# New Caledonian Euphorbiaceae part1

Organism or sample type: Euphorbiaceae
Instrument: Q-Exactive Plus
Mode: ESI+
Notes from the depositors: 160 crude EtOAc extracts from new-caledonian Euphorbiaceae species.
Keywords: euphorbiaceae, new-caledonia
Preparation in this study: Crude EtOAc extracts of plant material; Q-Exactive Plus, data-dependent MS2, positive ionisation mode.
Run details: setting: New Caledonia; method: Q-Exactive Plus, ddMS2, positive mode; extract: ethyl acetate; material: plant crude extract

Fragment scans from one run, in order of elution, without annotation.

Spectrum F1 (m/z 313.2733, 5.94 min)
[55.0548;9 / 57.0341;30 / 57.0705;100 / 67.0547;13 / 69.0704;16 / 71.0860;75 / 81.0703;22 / 83.0858;20 / 85.1015;46 / 89.0599;7 / 95.0858;37 / 97.1014;10 / 109.1013;18 / 313.2734;13]

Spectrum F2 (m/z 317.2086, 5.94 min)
[57.0703;8 / 81.0704;6 / 88.0760;8 / 92.0880;6 / 95.0856;5 / 106.0861;14 / 255.2357;6 / 275.1277;7 / 317.2080;100]

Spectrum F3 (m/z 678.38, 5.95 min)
[347.0941;5 / 515.3192;100 / 516.3226;40 / 517.3256;5 / 678.3750;63]

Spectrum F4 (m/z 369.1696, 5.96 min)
[257.1171;10 / 267.1016;6 / 285.1123;49 / 286.1169;6 / 287.1281;12 / 299.1279;12 / 303.1219;5 / 313.1074;30 / 313.1771;4 / 323.1644;6 / 327.1589;9 / 341.1749;100 / 342.1785;13 / 369.1700;53]

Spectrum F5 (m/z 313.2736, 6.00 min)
[55.0549;12 / 57.0342;32 / 57.0705;100 / 67.0548;13 / 69.0704;15 / 71.0861;73 / 81.0703;25 / 83.0859;20 / 85.1016;45 / 89.0599;7 / 95.0858;35 / 97.1014;11 / 109.1014;19 / 313.2737;10]

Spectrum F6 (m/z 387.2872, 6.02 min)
[67.0546;2 / 81.0704;5 / 87.0442;2 / 95.0858;3 / 107.0856;3 / 109.1015;2 / 119.0858;3 / 121.1016;3 / 131.0861;2 / 133.1012;3 / 135.1169;2 / 159.1160;3 / 341.1740;3 / 387.2878;100]

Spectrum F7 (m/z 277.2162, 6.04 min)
[67.0548;16 / 69.0704;12 / 79.0547;24 / 81.0703;29 / 93.0702;44 / 95.0859;17 / 107.0857;30 / 109.1014;16 / 111.0442;11 / 121.1012;28 / 133.1011;10 / 135.1167;26 / 137.0596;100 / 149.1323;11]

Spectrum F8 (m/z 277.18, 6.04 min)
[67.0548;15 / 69.0704;11 / 79.0547;20 / 81.0703;25 / 93.0702;33 / 95.0858;15 / 107.0857;27 / 109.1014;14 / 111.0443;11 / 121.1012;22 / 133.1012;10 / 135.1167;20 / 137.0596;100 / 149.1324;10]

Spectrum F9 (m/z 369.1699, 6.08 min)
[257.1171;12 / 267.1013;5 / 285.1119;55 / 286.1147;5 / 287.1273;12 / 299.1283;12 / 303.1223;5 / 313.1073;28 / 313.1797;3 / 323.1646;8 / 327.1577;9 / 341.1746;100 / 342.1787;13 / 369.1694;49]

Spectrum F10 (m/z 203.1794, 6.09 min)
[81.0703;23 / 84.9599;11 / 93.0702;9 / 95.0859;65 / 105.0701;30 / 107.0858;29 / 109.1014;49 / 119.0856;46 / 121.1013;22 / 133.1011;54 / 147.1167;69 / 161.1323;35 / 175.1480;16 / 203.1793;100]

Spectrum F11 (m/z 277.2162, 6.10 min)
[67.0548;33 / 69.0705;26 / 79.0547;53 / 81.0703;51 / 93.0702;100 / 95.0858;41 / 107.0857;75 / 109.1014;29 / 119.0857;19 / 121.1012;70 / 133.1010;21 / 135.1167;66 / 137.0596;100 / 149.1323;31]

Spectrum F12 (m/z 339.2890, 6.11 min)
[55.0549;49 / 57.0342;42 / 57.0706;43 / 67.0548;42 / 69.0705;100 / 71.0861;28 / 81.0704;57 / 83.0860;74 / 93.0702;24 / 95.0859;67 / 97.1015;51 / 109.1014;32 / 121.1013;38 / 135.1168;26]

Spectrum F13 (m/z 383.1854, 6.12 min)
[55.0550;3 / 69.0704;3 / 83.0496;7 / 109.1015;9 / 284.1047;3 / 299.1273;22 / 312.0979;4 / 313.1434;10 / 323.1633;4 / 327.1224;100 / 327.1949;4 / 328.1261;10 / 355.1902;11 / 383.1845;7]

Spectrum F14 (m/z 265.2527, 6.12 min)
[55.0550;39 / 57.0706;38 / 67.0549;47 / 69.0705;100 / 81.0704;78 / 83.0861;88 / 93.0703;39 / 95.0859;93 / 97.0653;29 / 97.1016;69 / 107.0858;36 / 109.1015;52 / 121.1014;90 / 135.1169;66]

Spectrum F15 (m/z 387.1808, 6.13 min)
[71.0496;6 / 81.0702;8 / 257.1161;6 / 275.1280;13 / 285.1122;38 / 287.1280;19 / 299.1273;9 / 301.1438;9 / 313.1073;18 / 323.1628;7 / 327.1586;11 / 341.1747;100 / 342.1781;10 / 369.1695;51]

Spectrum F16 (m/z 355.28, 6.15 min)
[67.0548;50 / 69.0705;42 / 81.0704;100 / 83.0860;42 / 95.0859;90 / 97.1015;38 / 107.0858;36 / 109.1014;65 / 121.1014;44 / 123.1169;38 / 133.1011;28 / 135.1168;31 / 149.1325;27 / 245.2262;26]

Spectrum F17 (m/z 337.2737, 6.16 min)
[55.0549;27 / 57.0342;28 / 67.0549;63 / 69.0705;50 / 79.0547;14 / 81.0704;97 / 83.0860;42 / 93.0703;21 / 95.0859;100 / 97.1016;29 / 107.0858;19 / 109.1015;57 / 121.1013;19 / 123.1169;28]

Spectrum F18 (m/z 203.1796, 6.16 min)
[81.0704;17 / 93.0703;14 / 95.0859;56 / 105.0702;22 / 107.0858;34 / 109.1014;41 / 119.0857;21 / 121.1014;17 / 123.1170;8 / 133.1012;21 / 147.1168;43 / 161.1325;18 / 175.1481;11 / 203.1795;100]

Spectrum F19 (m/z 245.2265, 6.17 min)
[67.0548;43 / 81.0703;58 / 93.0702;50 / 95.0859;77 / 107.0858;44 / 119.0857;47 / 121.1012;68 / 133.1012;79 / 147.1167;59 / 149.1324;34 / 161.1324;91 / 163.1480;45 / 175.1480;53 / 245.2261;100]

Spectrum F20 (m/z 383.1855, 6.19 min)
[81.0703;5 / 95.0860;4 / 109.1015;4 / 281.1173;20 / 287.1276;20 / 299.1277;44 / 300.1303;5 / 313.1435;5 / 327.1223;7 / 337.1797;26 / 341.1741;4 / 355.1902;100 / 356.1932;12 / 383.1852;11]

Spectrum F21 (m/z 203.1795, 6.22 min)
[81.0704;20 / 93.0703;15 / 95.0859;55 / 105.0702;22 / 107.0858;30 / 109.1014;38 / 119.0857;21 / 121.1013;17 / 123.1169;8 / 133.1012;21 / 147.1168;48 / 161.1325;19 / 175.1481;10 / 203.1794;100]

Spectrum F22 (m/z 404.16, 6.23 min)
[293.0446;4 / 305.0436;2 / 319.0962;5 / 320.1003;2 / 329.0805;3 / 333.1106;2 / 337.1072;5 / 347.0912;100 / 348.0945;48 / 349.1020;7 / 361.1447;2 / 365.1013;6 / 366.1048;3 / 404.1571;25]

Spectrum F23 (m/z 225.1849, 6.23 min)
[55.0549;21 / 57.0706;17 / 67.0548;51 / 69.0704;28 / 81.0703;90 / 83.0859;20 / 93.0704;9 / 95.0495;9 / 95.0859;100 / 97.1015;21 / 109.1013;71 / 123.1170;34 / 156.9748;12 / 179.1795;11]

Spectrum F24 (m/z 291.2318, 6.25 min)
[67.0548;35 / 69.0704;19 / 79.0547;57 / 81.0704;56 / 93.0702;100 / 95.0858;42 / 107.0857;81 / 109.1015;21 / 119.0858;19 / 121.1013;72 / 133.1012;18 / 135.1168;90 / 147.1168;14 / 149.1323;51]

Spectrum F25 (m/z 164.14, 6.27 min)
[72.9376;15 / 81.0703;2 / 90.9481;6 / 93.0705;2 / 107.0856;3 / 113.9638;54 / 117.0333;2 / 119.0858;1 / 131.9741;14 / 135.0440;5 / 136.0472;2 / 145.0280;2 / 146.0318;1 / 164.1432;100]

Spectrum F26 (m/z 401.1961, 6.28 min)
[57.0705;28 / 71.0861;31 / 81.0703;41 / 85.0652;20 / 85.1015;18 / 95.0858;43 / 97.0286;24 / 109.1016;19 / 275.1275;79 / 283.2629;28 / 287.1279;17 / 299.1273;27 / 337.1785;21 / 355.1901;100]

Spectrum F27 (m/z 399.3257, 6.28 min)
[81.0703;43 / 93.0702;24 / 95.0858;100 / 107.0857;44 / 109.1013;51 / 119.0856;21 / 121.1013;52 / 123.1169;24 / 133.1012;27 / 135.1167;63 / 147.1165;34 / 149.1323;48 / 161.1324;25 / 191.1793;60]

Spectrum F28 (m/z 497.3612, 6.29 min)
[67.0546;2 / 81.0703;8 / 93.0702;5 / 95.0860;7 / 107.0859;6 / 109.1013;5 / 119.0857;5 / 121.1012;5 / 133.1014;5 / 145.1008;2 / 159.1169;3 / 161.1331;2 / 479.3482;5 / 497.3601;100]

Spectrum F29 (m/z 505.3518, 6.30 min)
[55.0549;30 / 67.0547;70 / 79.0546;44 / 81.0703;66 / 83.0859;44 / 93.0701;51 / 95.0857;51 / 97.1013;100 / 107.0857;52 / 109.1013;64 / 121.1011;34 / 125.0960;88 / 133.1012;24 / 135.1165;30]

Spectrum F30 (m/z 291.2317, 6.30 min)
[67.0548;31 / 69.0704;19 / 79.0547;55 / 81.0703;52 / 83.0860;17 / 93.0702;100 / 95.0858;40 / 107.0857;82 / 109.1014;22 / 121.1012;73 / 133.1010;18 / 135.1167;82 / 147.1168;19 / 149.1323;46]

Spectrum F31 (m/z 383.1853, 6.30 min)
[64.0778;4 / 81.0703;5 / 257.0810;3 / 281.1170;26 / 287.1274;25 / 299.1275;52 / 300.1317;4 / 301.1429;4 / 313.1436;6 / 337.1795;29 / 341.1734;4 / 355.1900;100 / 356.1938;12 / 383.1852;8]

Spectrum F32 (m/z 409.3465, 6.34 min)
[81.0703;44 / 95.0858;100 / 105.0700;30 / 107.0857;54 / 109.1013;58 / 119.0856;30 / 121.1013;36 / 135.1166;31 / 145.1009;28 / 147.1167;30 / 149.1322;44 / 163.1479;33 / 175.1480;31 / 187.1478;41]

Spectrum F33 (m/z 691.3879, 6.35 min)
[347.0957;4 / 529.3344;88 / 530.3378;10 / 691.3867;100]

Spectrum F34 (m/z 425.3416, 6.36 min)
[81.0704;79 / 95.0859;100 / 105.0701;47 / 107.0857;56 / 109.1014;80 / 119.0856;47 / 121.1014;63 / 123.1168;64 / 133.1012;39 / 135.1168;71 / 147.1169;34 / 175.1481;47 / 189.1635;65 / 215.1794;39]

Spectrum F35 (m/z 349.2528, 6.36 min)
[81.0702;48 / 93.0702;82 / 95.0858;66 / 105.0701;75 / 107.0857;76 / 109.1014;58 / 119.0856;94 / 121.1012;100 / 131.0855;49 / 133.1010;68 / 143.0853;43 / 145.1010;71 / 157.1011;55 / 159.1167;39]

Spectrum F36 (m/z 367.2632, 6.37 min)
[81.0703;61 / 93.0702;85 / 95.0858;67 / 105.0701;68 / 107.0857;75 / 109.1013;57 / 119.0856;100 / 121.1013;54 / 131.0854;73 / 133.1011;79 / 145.1011;82 / 157.1011;56 / 159.1166;52 / 161.0958;61]

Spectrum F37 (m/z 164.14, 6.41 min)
[72.9376;14 / 81.0704;2 / 90.9480;7 / 99.9484;1 / 100.0246;1 / 107.0858;3 / 113.9638;61 / 121.1011;1 / 131.9742;15 / 133.9537;2 / 135.1040;1 / 140.9842;1 / 147.0436;1 / 164.1432;100]

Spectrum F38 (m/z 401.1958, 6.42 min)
[81.0702;16 / 85.0651;24 / 109.0650;11 / 127.0754;8 / 275.1272;84 / 281.1170;15 / 283.2632;8 / 287.1273;14 / 299.1273;30 / 301.1434;9 / 337.1793;21 / 355.1898;100 / 356.1929;14 / 383.1854;10]

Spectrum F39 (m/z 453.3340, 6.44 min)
[81.0705;29 / 95.0857;27 / 105.0701;16 / 107.0859;33 / 109.1013;20 / 119.0855;17 / 121.1012;17 / 133.1010;23 / 135.1165;21 / 147.1165;17 / 149.1321;18 / 159.1165;16 / 163.0385;30 / 453.3359;100]

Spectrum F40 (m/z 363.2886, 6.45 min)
[64.0325;64 / 81.0703;55 / 93.0702;59 / 95.0859;87 / 107.0858;85 / 109.1013;67 / 121.1011;100 / 127.1117;59 / 133.1010;46 / 135.1165;39 / 149.1324;65 / 173.1320;60 / 175.1479;47 / 363.2861;51]

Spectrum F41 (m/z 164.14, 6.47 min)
[72.9376;15 / 81.0703;2 / 90.9480;6 / 93.0701;2 / 95.0858;1 / 107.0859;3 / 113.9638;60 / 115.9430;1 / 121.1014;2 / 131.9742;17 / 133.9534;1 / 135.1041;2 / 140.9840;1 / 164.1432;100]

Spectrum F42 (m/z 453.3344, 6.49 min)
[81.0702;18 / 83.0858;13 / 93.0701;16 / 95.0859;27 / 107.0857;23 / 109.1013;17 / 119.0856;16 / 121.1015;12 / 133.1009;15 / 135.1170;13 / 159.1164;14 / 161.1324;12 / 187.1480;12 / 453.3341;100]

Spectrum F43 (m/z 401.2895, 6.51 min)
[57.0705;100 / 67.0548;21 / 69.0340;19 / 69.0704;21 / 71.0861;81 / 81.0340;25 / 81.0703;41 / 83.0859;31 / 85.0288;23 / 85.1016;51 / 95.0858;65 / 97.0287;14 / 97.1015;17 / 109.1014;32]

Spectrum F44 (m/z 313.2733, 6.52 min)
[55.0549;10 / 57.0342;29 / 57.0706;100 / 67.0548;14 / 69.0704;18 / 71.0861;75 / 81.0703;26 / 83.0860;19 / 85.1016;44 / 89.0601;7 / 95.0859;36 / 97.1015;12 / 109.1014;18 / 313.2749;12]

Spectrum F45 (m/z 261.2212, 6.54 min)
[67.0548;48 / 79.0547;56 / 81.0703;74 / 93.0702;100 / 95.0859;63 / 107.0858;88 / 109.1014;33 / 121.1013;91 / 135.1168;77 / 145.1010;28 / 149.1324;60 / 163.1479;43 / 243.2107;52 / 261.2211;64]

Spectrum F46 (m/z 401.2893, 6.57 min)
[57.0705;63 / 67.0549;13 / 69.0704;20 / 71.0861;54 / 81.0340;13 / 81.0703;32 / 83.0859;21 / 85.1016;35 / 95.0858;47 / 109.1013;21 / 283.2621;27 / 311.2940;100 / 312.2973;38 / 329.1554;17]

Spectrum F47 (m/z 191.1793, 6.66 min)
[64.0532;9 / 69.0704;25 / 81.0703;15 / 83.0860;17 / 93.0702;24 / 95.0858;68 / 107.0858;43 / 109.1013;37 / 121.1013;78 / 123.1168;9 / 133.1010;10 / 135.1167;77 / 149.1323;23 / 191.1793;100]

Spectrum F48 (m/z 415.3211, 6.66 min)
[81.0703;54 / 95.0858;100 / 107.0858;59 / 109.1014;72 / 119.0856;47 / 121.1012;68 / 133.1012;46 / 135.1168;77 / 147.1167;57 / 149.1325;62 / 159.1167;60 / 173.1324;62 / 177.1272;60 / 191.1428;88]

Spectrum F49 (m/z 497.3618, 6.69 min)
[67.0548;16 / 81.0704;26 / 95.0858;23 / 107.0859;24 / 109.1015;33 / 121.1013;31 / 133.1010;16 / 135.1170;18 / 147.1165;22 / 173.1322;22 / 233.1536;21 / 313.2128;18 / 465.3349;25 / 497.3611;100]

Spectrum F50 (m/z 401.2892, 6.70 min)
[57.0706;100 / 67.0548;24 / 69.0340;22 / 71.0861;79 / 81.0339;27 / 81.0703;41 / 83.0860;29 / 85.1016;51 / 95.0859;69 / 97.0287;81 / 99.0444;46 / 109.0287;26 / 109.1014;33 / 127.0389;30]

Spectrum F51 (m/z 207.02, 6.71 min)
[95.0859;3 / 107.0857;4 / 115.9642;100 / 116.9728;3 / 119.0857;3 / 133.1012;4 / 133.9746;25 / 135.1167;11 / 147.1168;4 / 156.9901;2 / 184.0014;3 / 189.1635;9]

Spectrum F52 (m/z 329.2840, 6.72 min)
[69.0705;48 / 81.0704;55 / 95.0859;100 / 107.0858;65 / 109.1014;84 / 119.0856;50 / 121.1013;83 / 133.1013;55 / 147.1168;66 / 161.1324;66 / 173.1324;48 / 203.1791;50 / 215.1795;47 / 271.2421;47]

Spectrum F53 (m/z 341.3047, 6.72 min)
[55.0549;10 / 57.0342;27 / 57.0705;100 / 67.0547;13 / 69.0704;19 / 71.0861;78 / 81.0703;24 / 83.0859;16 / 85.1016;46 / 95.0858;37 / 97.1014;15 / 109.1013;17 / 123.1168;5 / 341.3044;10]

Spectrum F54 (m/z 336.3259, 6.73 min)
[55.0549;34 / 57.0705;36 / 67.0548;56 / 69.0704;71 / 81.0703;88 / 83.0859;71 / 93.0702;28 / 95.0858;100 / 97.1014;52 / 107.0858;27 / 109.1013;62 / 121.1012;32 / 123.1169;35 / 135.1167;27]

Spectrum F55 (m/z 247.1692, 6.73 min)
[93.0703;16 / 95.0859;24 / 105.0700;14 / 107.0857;29 / 119.0856;42 / 121.1012;18 / 131.0855;15 / 133.1012;57 / 145.1011;31 / 147.1165;17 / 159.1167;37 / 173.1322;27 / 177.0908;38 / 201.1636;100]

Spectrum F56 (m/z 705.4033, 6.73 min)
[347.0953;4 / 543.3502;88 / 544.3530;10 / 705.4024;100]

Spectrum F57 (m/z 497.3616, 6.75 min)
[81.0704;39 / 95.0859;58 / 107.0857;39 / 109.1015;73 / 119.0857;42 / 121.1013;63 / 133.1011;39 / 135.1169;47 / 147.1168;57 / 159.1169;35 / 173.1325;52 / 189.1636;38 / 233.1536;75 / 497.3615;100]

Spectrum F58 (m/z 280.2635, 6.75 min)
[55.0549;31 / 57.0706;33 / 67.0548;59 / 69.0705;70 / 81.0703;93 / 83.0860;71 / 95.0859;100 / 97.1015;46 / 109.1014;73 / 121.1012;25 / 123.1169;38 / 133.1012;30 / 245.2259;36 / 263.2365;30]

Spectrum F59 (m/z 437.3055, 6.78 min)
[69.0704;14 / 81.0703;27 / 93.0702;13 / 95.0858;35 / 107.0858;26 / 109.1014;25 / 119.0856;15 / 121.1012;31 / 133.1012;12 / 135.1168;27 / 147.0439;100 / 147.1167;13 / 149.1323;18 / 163.1480;20]

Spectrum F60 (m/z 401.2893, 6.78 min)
[57.0706;94 / 67.0548;22 / 69.0704;29 / 71.0861;94 / 81.0340;21 / 81.0703;39 / 83.0859;34 / 85.1016;51 / 95.0858;74 / 97.0287;100 / 99.0443;68 / 109.1012;34 / 127.0390;29 / 283.2626;32]
